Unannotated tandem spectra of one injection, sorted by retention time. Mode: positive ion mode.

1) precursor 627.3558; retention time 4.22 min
437.1386	52
627.3549	999

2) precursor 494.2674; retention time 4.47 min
133.0839	57
166.0932	62
491.2709	52
491.7645	90
494.2675	999

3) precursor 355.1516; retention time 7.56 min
106.0866	70
142.9380	97
186.1850	73
200.2003	86
218.2079	302
228.2301	95
246.2401	244
282.2791	999
283.2808	93
355.1515	251

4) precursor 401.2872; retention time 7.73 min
109.1031	55
282.2830	56
283.2820	42
296.2947	999
297.3005	271
298.3002	53
401.2875	644

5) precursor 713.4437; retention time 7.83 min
713.4414	999

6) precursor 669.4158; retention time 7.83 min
227.1942	45
669.4170	999

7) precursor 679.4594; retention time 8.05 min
677.3576	49
679.4604	999

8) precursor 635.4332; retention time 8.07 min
339.1457	42
633.3351	58
635.4327	999

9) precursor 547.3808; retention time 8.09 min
547.3795	999

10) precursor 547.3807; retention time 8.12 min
547.3818	999

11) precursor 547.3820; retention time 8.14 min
547.3813	999

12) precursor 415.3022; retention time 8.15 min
282.2768	47
415.3022	999

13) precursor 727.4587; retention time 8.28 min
177.1073	27
727.4575	999

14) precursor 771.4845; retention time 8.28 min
292.2287	44
771.4818	999

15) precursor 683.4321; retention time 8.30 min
177.1102	16
683.4315	999

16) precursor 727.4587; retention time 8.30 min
727.4608	999

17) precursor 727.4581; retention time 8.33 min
727.4566	999

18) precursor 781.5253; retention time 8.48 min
781.5252	999

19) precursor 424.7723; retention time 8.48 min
324.3252	999
325.3291	170
385.1683	30

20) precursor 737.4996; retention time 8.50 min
737.4985	999

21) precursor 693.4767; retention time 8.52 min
133.0866	5
693.4767	999

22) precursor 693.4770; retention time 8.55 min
693.4756	999

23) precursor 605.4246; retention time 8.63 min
133.0875	25
605.4252	999

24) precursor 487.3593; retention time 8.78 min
485.3690	31
487.3607	999

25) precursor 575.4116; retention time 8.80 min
427.2060	23
575.4107	999

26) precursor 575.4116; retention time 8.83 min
427.2147	51
575.4106	999

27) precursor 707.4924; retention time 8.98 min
133.0913	40
707.4896	999

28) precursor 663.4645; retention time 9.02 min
661.4084	31
663.4661	999

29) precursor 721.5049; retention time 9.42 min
283.2619	23
721.5048	999

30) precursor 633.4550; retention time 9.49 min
283.2632	11
633.4549	999

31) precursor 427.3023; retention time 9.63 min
426.4654	43
427.3016	999

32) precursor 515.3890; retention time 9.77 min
515.3922	999

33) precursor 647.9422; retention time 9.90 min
133.0873	463
144.0738	999
166.0896	864
177.1088	798
311.2942	315
333.1938	298
375.2137	332
377.2112	411
421.2444	300
646.3981	345

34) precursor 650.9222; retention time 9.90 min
144.0780	133
177.1091	70
311.2941	129
647.4688	112
648.4754	176
650.9232	999

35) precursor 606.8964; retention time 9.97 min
144.0746	78
311.2884	112
377.2124	80
378.2126	84
603.4456	253
604.4509	365
606.8951	999

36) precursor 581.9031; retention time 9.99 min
133.0847	473
144.0788	211
177.1109	247
188.0983	179
283.2615	999
284.2639	125
287.1500	125
289.1633	137
333.1880	207
377.2144	190

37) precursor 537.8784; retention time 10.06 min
133.0835	534
144.0758	633
166.0861	427
175.1009	334
177.1108	999
283.2619	768
333.1902	427
377.2152	463
421.2424	289
525.2852	386

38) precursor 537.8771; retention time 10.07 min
133.0858	999
144.0767	846
177.1105	885
221.1373	463
283.2605	500
333.1909	366
377.2178	763
421.2464	593
485.3452	451
525.2905	360

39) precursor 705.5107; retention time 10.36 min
705.5096	999

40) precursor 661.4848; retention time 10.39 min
661.4857	999

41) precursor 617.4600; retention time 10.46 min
617.4606	999

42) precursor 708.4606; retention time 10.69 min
144.0764	64
166.0886	132
177.1115	53
377.2138	83
708.4625	999

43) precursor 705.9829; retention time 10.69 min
133.0850	877
144.0745	999
166.0915	440
177.1113	416
210.1179	447
333.1876	503

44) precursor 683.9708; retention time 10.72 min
133.0849	988
144.0769	480
166.0892	390
177.1099	999
188.1036	652
421.2432	462

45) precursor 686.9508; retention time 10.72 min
133.0868	118
144.0715	72
166.0900	66
177.1079	76
334.1913	58
686.9460	999

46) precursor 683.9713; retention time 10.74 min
133.0842	999
144.0748	859
166.0879	373
177.1117	495
221.1389	577
265.1599	422
377.2121	957

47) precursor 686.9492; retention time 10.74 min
133.0856	105
144.0770	105
166.0886	71
177.1082	73
188.1018	106
334.1896	64
686.9507	999

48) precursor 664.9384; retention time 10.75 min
133.0871	57
144.0790	122
166.0898	133
177.1111	55
188.1016	72
377.2106	74
664.9358	999

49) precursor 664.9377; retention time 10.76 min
133.0877	58
144.0791	101
177.1129	69
188.0998	71
210.1171	47
221.1416	50
377.2054	75
664.9367	999

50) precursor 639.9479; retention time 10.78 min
133.0856	946
144.0753	999
166.0876	643
177.1115	790
221.1361	313
265.1577	294
333.1880	438
375.2030	303
377.2231	323
614.3481	287

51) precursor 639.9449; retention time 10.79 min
133.0856	999
144.0766	350
155.0962	172
166.0922	246
177.1091	274
188.1055	283
221.1384	231
333.1930	171
421.2340	159
443.2947	161

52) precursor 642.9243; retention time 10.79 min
133.0866	73
144.0794	41
166.0880	98
177.1081	79
287.1473	37
377.2159	46
642.9247	999

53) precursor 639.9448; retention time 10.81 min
117.0908	255
133.0851	397
144.0741	673
166.0895	330
177.1124	999
188.1029	324
210.1149	228
221.1396	195
377.2113	334
507.2780	208

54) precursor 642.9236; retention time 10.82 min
133.0870	126
144.0768	194
166.0883	134
377.2213	90
642.9205	999

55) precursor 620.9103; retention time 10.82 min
133.0841	98
144.0748	114
166.0908	47
177.1122	119
333.1835	65
377.2152	84
620.9065	999

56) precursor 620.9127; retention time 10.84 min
144.0761	53
166.0892	61
177.1128	47
188.1053	72
210.1157	43
221.1392	85
333.1913	42
377.2111	43
435.2344	37
620.9118	999

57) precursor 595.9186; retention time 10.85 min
133.0869	841
144.0753	655
166.0892	999
177.1117	648
221.1360	411
421.2368	440

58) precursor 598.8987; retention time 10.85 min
133.0854	38
144.0768	45
177.1100	67
188.0994	64
333.1820	53
378.2168	41
421.2398	57
598.8979	999

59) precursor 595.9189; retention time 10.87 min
133.0874	795
144.0755	643
177.1112	999
178.1114	307
188.1025	399
221.1397	315
333.1917	363
377.2153	663
419.2239	392
421.2401	431

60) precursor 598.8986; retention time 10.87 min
133.0864	43
144.0776	61
177.1120	59
377.2138	37
598.8988	999

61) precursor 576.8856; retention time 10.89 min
133.0863	91
144.0769	73
166.0894	124
177.1131	164
569.3163	66
574.4285	75
576.8835	999

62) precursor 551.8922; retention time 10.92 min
133.0849	630
144.0754	817
166.0892	541
177.1119	900
221.1385	748
333.1915	526
377.2150	832
421.2439	999
481.2464	645
525.2896	728

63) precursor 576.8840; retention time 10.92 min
133.0840	204
576.8872	999

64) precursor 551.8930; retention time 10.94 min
133.0849	804
144.0756	782
166.0901	820
177.1121	999
217.0955	280
221.1359	481
333.1881	269
377.2114	328
419.2252	295
421.2402	433

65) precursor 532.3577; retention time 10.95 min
133.0845	94
144.0751	109
166.0843	112
177.1138	62
333.1875	73
525.2814	105
529.4024	53
532.3570	999

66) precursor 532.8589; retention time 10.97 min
133.0858	71
144.0737	65
166.0911	47
177.1100	96
377.2210	58
421.2461	81
481.2597	54
500.3756	59
525.2849	56
532.8577	999

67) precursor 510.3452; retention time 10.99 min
133.0863	167
144.0785	116
177.1144	85
188.1040	41
333.1883	38
377.2148	43
481.2602	44
507.2820	40
510.3449	999

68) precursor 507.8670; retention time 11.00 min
133.0862	999
144.0768	712
166.0859	685
177.1137	774
188.1040	320
221.1380	416
333.1801	749
421.2422	387
437.2392	328
481.2720	564

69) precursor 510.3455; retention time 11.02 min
125.0950	75
144.0768	67
175.1030	57
177.1132	116
221.1375	54
333.1803	73
481.2614	66
510.3427	999

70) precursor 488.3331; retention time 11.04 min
133.0862	177
134.0867	65
333.1919	73
481.2640	81
488.3297	999

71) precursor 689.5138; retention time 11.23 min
687.5111	39
689.5170	999

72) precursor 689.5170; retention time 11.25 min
687.4962	17
689.5170	999

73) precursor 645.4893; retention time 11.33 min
643.4767	235
645.4883	999

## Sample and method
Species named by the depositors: Homo sapiens
Acquired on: maXis
Health: no asthma
Material: child mattress dust
Title: Mattress Dust
Tags: asthma
MassIVE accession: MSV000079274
